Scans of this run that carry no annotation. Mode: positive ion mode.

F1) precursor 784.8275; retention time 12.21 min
701.151 (999)
703.142 (640)
701.994 (425)
631.224 (367)
268.051 (256)
767.492 (244)
704.100 (224)
682.717 (205)
764.535 (188)
782.489 (170)
371.078 (157)
768.408 (157)
716.161 (150)
737.325 (144)
474.173 (140)
647.303 (139)
725.395 (136)
702.219 (124)
717.835 (124)
766.417 (122)
529.286 (120)
783.023 (114)
633.490 (109)
479.897 (105)
601.308 (105)
765.555 (95)
463.056 (94)
412.959 (93)
348.178 (87)
705.584 (87)
669.491 (85)
479.085 (85)
749.178 (84)
744.428 (83)
502.137 (82)
599.334 (81)

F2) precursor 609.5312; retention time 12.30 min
545.086 (999)
305.010 (702)
577.163 (582)
273.011 (519)
546.098 (383)
369.004 (300)
359.024 (227)
326.991 (221)
527.064 (217)
578.147 (199)
202.937 (177)
290.983 (158)
305.974 (149)
517.053 (107)
517.980 (91)
528.109 (78)
369.948 (73)
576.700 (63)
345.395 (63)
274.046 (62)
559.141 (61)
328.081 (59)
499.034 (59)
501.179 (57)
559.978 (57)
393.027 (57)
309.031 (54)
345.020 (52)
254.953 (50)
502.117 (49)
545.574 (46)
354.903 (45)
549.350 (43)
188.999 (42)
340.969 (41)
510.088 (40)

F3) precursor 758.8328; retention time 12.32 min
671.625 (999)
479.085 (991)
401.041 (984)
741.316 (857)
502.183 (770)
739.328 (636)
713.280 (605)
677.178 (586)
501.179 (560)
455.222 (547)
495.964 (522)
385.084 (509)
597.149 (498)
364.881 (497)
723.651 (451)
487.187 (422)
677.514 (421)
438.948 (414)
619.460 (403)
582.429 (397)
756.383 (389)
476.996 (380)
675.800 (359)
725.334 (340)
573.362 (335)
670.432 (335)
657.360 (334)
675.176 (333)
667.389 (333)
448.866 (332)
740.912 (329)
503.045 (328)
235.953 (327)
672.463 (324)
740.319 (324)
611.928 (314)

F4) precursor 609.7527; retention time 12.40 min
545.106 (999)
577.146 (831)
305.017 (589)
273.004 (567)
359.043 (451)
546.125 (339)
327.021 (284)
368.993 (280)
578.122 (177)
202.973 (176)
559.141 (145)
344.993 (135)
517.100 (132)
220.990 (117)
528.081 (113)
527.243 (102)
518.120 (92)
305.976 (92)
547.065 (85)
501.066 (84)
290.913 (80)
245.026 (75)
401.038 (72)
360.099 (69)
577.806 (69)
273.989 (67)
299.069 (59)
343.092 (55)
346.208 (55)
500.167 (55)
189.037 (49)
341.009 (49)
309.983 (46)
370.076 (46)
345.790 (42)
502.063 (40)

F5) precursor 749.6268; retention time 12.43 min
581.204 (999)
709.278 (632)
395.029 (539)
563.276 (436)
564.222 (259)
582.387 (206)
583.202 (164)
582.087 (162)
730.474 (152)
732.444 (148)
525.130 (122)
396.013 (122)
717.283 (98)
377.106 (97)
731.336 (92)
667.300 (91)
665.991 (84)
470.027 (84)
456.288 (80)
601.316 (75)
397.047 (72)
495.001 (71)
469.022 (68)
557.178 (68)
658.991 (66)
561.152 (66)
688.249 (66)
733.477 (65)
702.247 (65)
733.257 (64)
499.974 (62)
706.490 (61)
410.877 (60)
420.890 (58)
478.253 (57)
464.910 (56)

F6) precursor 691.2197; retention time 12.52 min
609.143 (999)
610.157 (359)
577.148 (217)
305.018 (143)
609.646 (95)
578.228 (90)
359.074 (88)
545.219 (71)
608.334 (70)
610.647 (61)
611.155 (59)
607.813 (51)
671.446 (46)
327.001 (36)
359.992 (33)
304.739 (33)
408.970 (31)
337.038 (30)
631.372 (30)
335.041 (30)
352.995 (27)
344.898 (27)
546.165 (27)
550.222 (25)
576.697 (25)
544.819 (25)
528.040 (24)
618.739 (23)
248.991 (23)
673.283 (23)
272.996 (22)
544.430 (21)
437.080 (21)
628.900 (21)
409.986 (20)
554.303 (20)

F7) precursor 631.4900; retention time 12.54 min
422.998 (999)
335.030 (553)
349.033 (347)
423.950 (298)
441.034 (290)
319.046 (245)
317.018 (203)
599.132 (197)
333.983 (195)
264.993 (171)
327.033 (152)
233.065 (127)
336.035 (123)
424.987 (119)
333.127 (112)
337.043 (100)
612.305 (93)
613.357 (91)
600.238 (87)
611.271 (87)
318.032 (74)
334.136 (74)
266.064 (64)
230.933 (63)
614.299 (63)
605.248 (63)
349.977 (60)
394.959 (57)
447.216 (54)
445.051 (52)
571.317 (51)
233.984 (50)
499.094 (50)
198.986 (46)
387.057 (46)
603.215 (45)

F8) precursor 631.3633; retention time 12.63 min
422.979 (999)
326.937 (441)
440.986 (293)
423.999 (241)
335.081 (210)
599.206 (170)
317.015 (164)
425.007 (131)
319.020 (127)
499.160 (121)
395.047 (97)
333.007 (80)
500.181 (77)
336.051 (70)
264.968 (70)
229.018 (60)
334.032 (58)
603.109 (58)
442.003 (55)
349.116 (55)
454.920 (54)
203.053 (52)
293.001 (47)
601.159 (46)
232.932 (45)
455.985 (45)
384.971 (42)
549.241 (42)
391.979 (42)
615.335 (41)
375.116 (40)
327.967 (39)
552.443 (39)
553.210 (38)
572.274 (37)
317.992 (37)

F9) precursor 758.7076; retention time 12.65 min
671.491 (999)
739.359 (441)
673.591 (402)
501.121 (359)
738.583 (298)
490.924 (286)
480.128 (283)
675.172 (271)
503.119 (250)
756.434 (243)
475.184 (230)
740.959 (217)
252.991 (204)
741.403 (202)
631.241 (202)
336.773 (199)
713.392 (197)
547.180 (190)
660.585 (190)
685.480 (187)
602.493 (177)
691.157 (175)
618.328 (175)
333.837 (168)
676.218 (167)
672.429 (163)
699.248 (161)
445.174 (158)
685.053 (156)
533.229 (155)
494.090 (149)
507.022 (149)
395.116 (148)
256.866 (136)
355.149 (130)
664.366 (125)

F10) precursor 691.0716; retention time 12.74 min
609.102 (999)
304.984 (462)
610.036 (327)
273.021 (212)
608.487 (166)
577.168 (136)
687.401 (129)
609.513 (110)
545.175 (91)
608.136 (77)
326.985 (71)
306.011 (69)
611.044 (57)
546.168 (48)
578.094 (45)
274.089 (44)
368.993 (36)
291.260 (33)
202.881 (29)
689.387 (29)
401.067 (28)
544.831 (27)
230.977 (22)
576.880 (21)
412.180 (20)
578.866 (20)
546.600 (19)
559.077 (18)
359.098 (18)
667.655 (17)
607.556 (17)
550.073 (15)
362.367 (15)
607.288 (15)
373.024 (15)
607.743 (14)

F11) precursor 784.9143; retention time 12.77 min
767.409 (999)
722.315 (487)
766.167 (411)
739.135 (391)
751.191 (371)
766.477 (361)
424.991 (349)
712.428 (346)
701.126 (335)
703.058 (306)
387.928 (300)
764.727 (299)
501.245 (293)
697.527 (292)
464.093 (291)
229.993 (280)
631.148 (265)
547.199 (264)
743.406 (263)
749.352 (260)
700.638 (260)
522.130 (251)
594.272 (249)
376.053 (236)
758.182 (235)
781.428 (226)
595.178 (225)
757.463 (214)
753.307 (209)
739.391 (208)
723.421 (208)
439.022 (204)
684.278 (204)
767.758 (202)
634.178 (198)
752.553 (196)

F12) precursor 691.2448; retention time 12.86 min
609.010 (999)
611.129 (585)
610.584 (394)
304.931 (370)
610.059 (331)
579.070 (308)
610.298 (302)
608.695 (285)
689.347 (283)
608.342 (275)
609.844 (268)
609.532 (257)
305.966 (243)
609.243 (220)
309.101 (220)
671.329 (216)
549.333 (190)
272.971 (182)
535.222 (178)
374.367 (158)
659.281 (154)
327.098 (152)
672.093 (152)
409.100 (147)
305.090 (146)
353.009 (142)
631.391 (142)
310.147 (137)
328.084 (137)
290.743 (136)
577.570 (127)
612.218 (123)
607.837 (119)
666.210 (114)
559.034 (113)
577.059 (109)

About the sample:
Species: Fungi
MS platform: amaZon X
Preparation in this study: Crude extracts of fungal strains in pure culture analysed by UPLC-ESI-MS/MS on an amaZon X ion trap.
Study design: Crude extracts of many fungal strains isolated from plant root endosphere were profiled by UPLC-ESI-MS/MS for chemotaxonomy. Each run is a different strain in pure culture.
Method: UPLC-ESI-MS/MS, amaZon X
Setting: root endosphere isolate
Material: crude extract of pure fungal culture
Data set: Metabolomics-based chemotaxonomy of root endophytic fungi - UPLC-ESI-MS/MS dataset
